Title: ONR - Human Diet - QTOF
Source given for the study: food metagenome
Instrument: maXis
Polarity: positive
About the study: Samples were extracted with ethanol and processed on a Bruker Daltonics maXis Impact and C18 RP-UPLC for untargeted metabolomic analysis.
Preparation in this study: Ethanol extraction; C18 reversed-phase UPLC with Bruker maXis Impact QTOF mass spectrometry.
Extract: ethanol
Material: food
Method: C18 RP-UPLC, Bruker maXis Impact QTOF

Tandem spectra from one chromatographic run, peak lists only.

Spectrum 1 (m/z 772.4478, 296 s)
87.0438; 6
107.0487; 2
121.0278; 1
145.0307; 2
177.0544; 59
178.0582; 6
251.0918; 2
610.3936; 3
712.2172; 22
713.2231; 12
714.2153; 4
770.4304; 12
772.4473; 100

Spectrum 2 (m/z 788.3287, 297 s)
119.0498; 2
121.0272; 3
147.0437; 9
177.0529; 3
179.0696; 18
221.0802; 100
222.0844; 14
313.1079; 39
314.1131; 7
509.1825; 5
729.2536; 18
730.2585; 10
731.2657; 2
788.3269; 30

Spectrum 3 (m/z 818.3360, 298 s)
107.0498; 4
177.0557; 6
207.0654; 23
209.0801; 6
221.0812; 100
222.0843; 13
251.0912; 56
252.0996; 5
313.1083; 6
357.1343; 6
759.2654; 13
760.2682; 8
761.2709; 4
818.3399; 31

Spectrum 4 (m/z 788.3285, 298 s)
107.0496; 3
147.0446; 7
177.0553; 3
179.0704; 13
207.0647; 28
208.0693; 3
221.0809; 100
222.0844; 16
313.1077; 7
509.1843; 5
729.2551; 19
730.2589; 10
731.2550; 3
788.3278; 36

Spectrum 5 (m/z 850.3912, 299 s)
107.0487; 13
177.0543; 25
207.0629; 12
209.0777; 7
221.0807; 32
251.0904; 35
309.1546; 9
342.1543; 9
608.3765; 25
609.3897; 13
768.4061; 11
770.4303; 100
771.4375; 45
772.4411; 13

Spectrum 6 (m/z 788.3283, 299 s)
107.0493; 4
147.0438; 7
177.0545; 3
179.0701; 10
207.0652; 28
208.0682; 4
221.0808; 100
222.0840; 12
509.1795; 5
729.2532; 14
730.2559; 6
788.3262; 21

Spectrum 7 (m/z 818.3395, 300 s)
107.0483; 5
147.0443; 8
165.0539; 7
179.0705; 11
207.0655; 40
208.0676; 5
221.0803; 21
251.0916; 100
252.0948; 13
357.1327; 30
358.1356; 6
759.2678; 9
760.2667; 5
818.3381; 43

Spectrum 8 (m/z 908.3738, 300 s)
179.0712; 13
205.0514; 6
207.0652; 26
208.0710; 6
221.0786; 7
251.0916; 100
252.0934; 13
253.0921; 5
403.1408; 8
599.2046; 5
644.0127; 6
849.2917; 17
850.3050; 5
908.3721; 53

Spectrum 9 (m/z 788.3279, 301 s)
107.0486; 7
145.0265; 2
147.0445; 12
177.0535; 4
179.0702; 14
207.0647; 31
208.0687; 4
221.0808; 100
222.0838; 12
509.1835; 3
729.2533; 18
730.2574; 6
788.3306; 20

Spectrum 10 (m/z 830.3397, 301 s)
147.0449; 6
177.0544; 5
179.0708; 13
195.0659; 4
221.0803; 100
222.0836; 10
305.0836; 3
325.1056; 4
337.1090; 14
355.1169; 5
551.1879; 8
771.2669; 23
772.2717; 9
830.3404; 23

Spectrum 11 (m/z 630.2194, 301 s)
107.0474; 14
135.0424; 15
175.0396; 12
177.0533; 11
192.0423; 18
219.0662; 26
220.0722; 52
221.0803; 100
222.0833; 19
236.1052; 14
251.0965; 10
278.1383; 20
279.1466; 91
280.1497; 19

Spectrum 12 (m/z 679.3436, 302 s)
107.0486; 37
177.0547; 30
185.1280; 7
207.0658; 10
221.0807; 54
236.1065; 10
251.0914; 100
252.0968; 15
294.1131; 10
311.1372; 12
317.1042; 18
351.2001; 8
368.1603; 7
400.1510; 7
